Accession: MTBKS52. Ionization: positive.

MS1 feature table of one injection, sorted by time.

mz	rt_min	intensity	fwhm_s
156.965	17.91	5.8e1	5
117.937	17.91	3.5e1	8
276.895	17.91	3.4e1	5
137.982	17.91	2.9e1	5
566.720	17.91	2.7e1	4
375.791	17.91	1.7e1	6
363.791	17.92	5.6e1	3
110.521	17.92	4.8e1	6
525.698	17.92	1.7e1	4
130.007	17.92	1.1e1	2
408.789	17.93	6.9e1	6
103.961	17.93	2.3e1	6
124.955	17.93	2.2e1	4
480.716	17.93	2.0e1	4
110.520	17.94	4.2e1	11
151.948	17.94	2.2e1	7
171.992	17.94	6.6e1	6
572.691	17.94	2.3e1	8
180.987	17.94	1.6e1	4
146.979	17.95	3.6e1	9
125.469	17.95	3.0e1	7
284.359	17.95	1.2e1	3
185.914	17.96	1.9e1	10
206.434	17.96	1.9e1	5
103.955	17.96	1.6e1	5
527.681	17.96	1.2e1	5
210.927	17.97	5.7e1	6
236.947	17.97	3.7e1	9
155.991	17.97	2.6e1	9
126.964	17.97	2.6e1	5
232.951	17.97	1.9e1	5
468.769	17.97	1.1e1	4
386.838	17.98	5.2e1	8
125.469	17.98	3.0e1	7
136.457	17.98	1.7e1	7
122.963	17.98	1.1e1	4
580.679	17.99	1.3e1	4
538.716	17.99	1.3e1	6
257.886	17.99	1.1e1	6
153.950	17.99	3.1e1	13
133.972	17.99	2.9e1	7
134.477	17.99	2.0e1	11
573.683	17.99	1.3e1	5
361.809	17.99	1.1e1	5
338.840	18.00	6.1e1	4
350.865	18.00	2.6e1	5
117.961	18.00	1.3e1	5
185.961	18.01	6.3e1	8
144.980	18.01	4.4e1	5
223.909	18.01	3.0e1	10
131.933	18.01	2.6e1	7
125.472	18.01	2.4e1	10
605.672	18.01	1.8e1	5
310.854	18.02	5.9e1	8
410.777	18.02	3.4e1	8
191.929	18.02	2.1e1	6
490.726	18.02	2.0e1	4
129.951	18.02	1.5e1	3
108.960	18.02	1.3e1	4
209.912	18.02	1.1e1	5
169.981	18.03	3.7e1	5
455.764	18.03	3.5e1	7
415.752	18.03	3.0e1	8
457.750	18.03	2.4e1	8
363.793	18.04	3.4e1	6
462.741	18.05	1.2e1	6
165.448	18.05	5.6e1	11
305.875	18.05	5.5e1	5
241.884	18.05	2.7e1	6
412.759	18.05	2.2e1	3
336.868	18.05	2.2e1	6
203.396	18.05	1.3e1	5
387.837	18.05	1.2e1	4
304.889	18.06	2.7e1	6
503.766	18.06	2.0e1	5
151.951	18.06	1.3e1	5
423.791	18.06	1.2e1	4
263.868	18.07	3.4e1	5
195.922	18.07	1.7e1	4
131.975	18.08	2.2e1	7
144.937	18.08	1.8e1	14
262.864	18.08	1.7e1	5
580.684	18.08	1.3e1	5
410.778	18.09	3.8e1	9
125.966	18.09	1.8e1	10
136.458	18.09	1.3e1	3
174.955	18.09	1.0e1	3
184.975	18.10	2.7e1	5
151.957	18.10	1.6e1	6
166.450	18.10	1.4e1	7
174.453	18.10	1.4e1	5
277.861	18.10	1.3e1	4
572.682	18.12	1.5e1	4
492.736	18.12	1.1e1	5
127.967	18.12	1.0e1	3
332.882	18.16	1.2e1	3
195.927	18.16	1.6e1	6
138.969	18.16	1.1e1	3
304.884	18.17	2.3e1	5
126.962	18.18	1.6e1	4
169.982	18.20	1.6e1	7
339.831	18.20	1.1e1	3
142.962	18.21	5.5e1	19
143.956	18.21	3.8e1	3
144.985	18.21	1.8e1	6
115.970	18.23	3.3e1	10
310.855	18.23	3.0e1	5
217.861	18.23	1.6e1	3
137.966	18.23	1.5e1	3
154.988	18.24	6.7e1	4
275.893	18.24	1.7e1	4
112.014	18.25	1.1e1	3
293.846	18.26	2.8e1	5
117.934	18.26	2.3e1	11
410.776	18.26	1.4e1	6
256.902	18.26	1.4e1	5
145.930	18.26	3.4e1	4
259.879	18.26	2.3e1	7
100.510	18.26	1.4e1	11
416.752	18.26	1.2e1	3
223.906	18.27	1.2e1	3
263.862	18.28	2.8e1	4
334.866	18.28	2.7e1	7
246.863	18.29	5.5e1	7
338.841	18.29	4.6e1	5
143.963	18.29	3.4e1	5
263.868	18.29	2.5e1	8
156.966	18.29	1.3e1	3
118.945	18.30	2.9e1	4
235.866	18.30	1.7e1	4
153.942	18.30	1.5e1	4
131.934	18.30	1.0e1	3
182.980	18.32	4.8e1	3
140.961	18.32	2.0e1	11
100.931	18.34	1.2e1	4
159.967	18.35	5.2e1	14
145.931	18.35	3.8e1	8
110.017	18.35	1.8e1	6
111.021	18.35	1.2e1	12
143.958	18.36	4.7e1	4
408.789	18.36	1.8e1	9
163.941	18.36	1.0e1	9
100.936	18.37	1.4e1	7
310.852	18.39	2.0e1	10
241.886	18.39	1.8e1	3
156.968	18.40	1.5e1	6
146.938	18.42	1.4e1	8
107.950	18.43	2.0e1	3
210.921	18.48	1.1e1	5
193.919	18.48	3.8e1	5
246.865	18.48	3.3e1	12
293.849	18.48	1.3e1	6
163.942	18.48	1.2e1	3
100.933	18.51	2.0e1	9
143.957	18.53	4.0e1	6
142.963	18.53	3.5e1	16
114.967	18.53	2.0e1	11
118.943	18.54	5.6e1	14
235.878	18.56	1.0e1	5
338.843	18.58	2.1e1	8
149.944	18.58	1.2e1	6
159.967	18.59	2.6e1	14
262.855	18.64	1.1e1	3
258.882	18.65	3.6e1	7
246.870	18.65	2.2e1	4
310.844	18.65	1.1e1	3
146.938	18.65	2.3e1	11
145.936	18.67	4.6e1	4
100.935	18.67	2.4e1	8
143.959	18.68	4.6e1	23
139.961	18.69	3.0e1	6
338.847	18.76	1.0e1	4
186.957	18.77	3.9e1	6
100.934	18.77	2.2e1	8
163.942	18.78	1.7e1	9
193.922	18.79	2.2e1	7
139.965	18.81	2.5e1	7
115.962	18.81	1.1e1	6
182.973	18.82	1.9e1	5
130.965	18.88	4.4e1	8
114.965	18.90	1.7e1	4
135.951	18.91	2.5e1	4
159.968	18.91	2.1e1	3
263.865	18.93	1.7e1	7
193.924	18.94	1.6e1	6
112.959	18.95	1.0e1	4
107.952	18.97	2.2e1	32
246.865	18.97	1.3e1	6
186.954	18.98	2.5e1	3
193.921	19.00	1.4e1	5
114.971	19.03	1.3e1	4
118.943	19.04	6.2e1	37
186.957	19.04	3.2e1	7
100.931	19.04	1.5e1	8
143.963	19.09	2.6e1	3
263.864	19.12	1.7e1	4
130.966	19.14	4.3e1	5
143.959	19.14	3.4e1	10
139.970	19.16	1.7e1	5
163.939	19.17	1.7e1	5
146.938	19.19	2.0e1	5
163.943	19.19	1.8e1	5
130.969	19.20	3.5e1	5
159.971	19.22	1.5e1	5
145.934	19.23	4.5e1	5
107.949	19.23	2.0e1	3
159.965	19.24	1.4e1	3
128.951	19.25	3.8e1	9
100.934	19.25	1.4e1	8
186.956	19.28	3.1e1	12
114.965	19.28	1.2e1	5
258.889	19.30	1.5e1	6
142.958	19.31	1.2e1	3
117.936	19.35	4.9e1	50
163.944	19.35	2.1e1	5
186.962	19.39	3.4e1	4
241.884	19.40	1.0e1	5
143.959	19.41	3.0e1	7
142.965	19.42	1.2e1	4
262.858	19.43	1.1e1	9
